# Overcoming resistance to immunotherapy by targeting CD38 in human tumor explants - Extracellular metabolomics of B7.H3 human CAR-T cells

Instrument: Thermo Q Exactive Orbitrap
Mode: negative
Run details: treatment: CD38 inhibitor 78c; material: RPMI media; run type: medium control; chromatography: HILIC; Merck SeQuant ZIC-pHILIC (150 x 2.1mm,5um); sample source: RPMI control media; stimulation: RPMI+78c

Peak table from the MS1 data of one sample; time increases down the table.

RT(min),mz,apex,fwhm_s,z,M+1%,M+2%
9.27,369.085,8.3e5,10,1,30,-
9.27,135.045,8.1e5,90,-,-,-
9.27,145.042,6.7e5,9,-,-,-
9.27,145.073,5.9e5,9,-,-,-
9.27,435.142,5.8e5,9,-,-,-
9.27,494.166,5.8e5,6,-,-,-
9.27,361.058,5.7e5,14,-,-,-
9.27,322.083,5.7e5,10,-,-,-
9.27,481.147,5.1e5,9,-,-,-
9.27,433.079,5.0e5,14,-,-,-
9.27,187.072,4.4e5,9,-,-,-
9.27,164.056,3.8e5,14,-,-,-
9.27,169.050,3.4e5,11,-,-,-
9.27,166.050,3.2e5,16,-,-,-
9.27,183.035,3.2e5,9,-,-,-
9.27,151.040,3.0e5,13,-,-,-
9.27,365.089,3.0e5,11,-,-,-
9.27,373.067,2.7e5,8,-,-,-
9.29,449.122,7.2e5,8,-,-,-
9.29,378.084,7.0e5,11,-,-,-
9.29,332.114,6.4e5,9,-,-,-
9.29,315.100,5.4e5,7,-,-,-
9.29,571.149,5.2e5,7,-,-,-
9.29,395.111,3.9e5,8,-,-,-
9.29,649.215,3.8e5,8,-,-,-
9.29,153.066,3.3e5,17,-,-,-
9.29,229.044,3.1e5,16,-,-,-
9.29,403.101,2.7e5,8,-,-,-
9.29,84.045,2.6e5,14,-,-,-
9.29,212.056,2.6e5,16,-,-,-
9.31,129.038,2.7e6,15,1,11,-
9.31,291.130,2.2e6,9,1,18,-
9.31,329.087,1.3e6,9,-,-,-
9.31,165.019,8.0e5,16,-,-,-
9.31,189.040,4.5e5,17,-,-,-
9.31,154.051,3.0e5,28,-,-,-
9.31,168.015,3.0e5,11,-,-,-
9.31,137.072,2.5e5,20,-,-,-
9.33,247.093,2.4e6,9,-,-,-
9.33,125.035,1.5e6,10,-,-,-
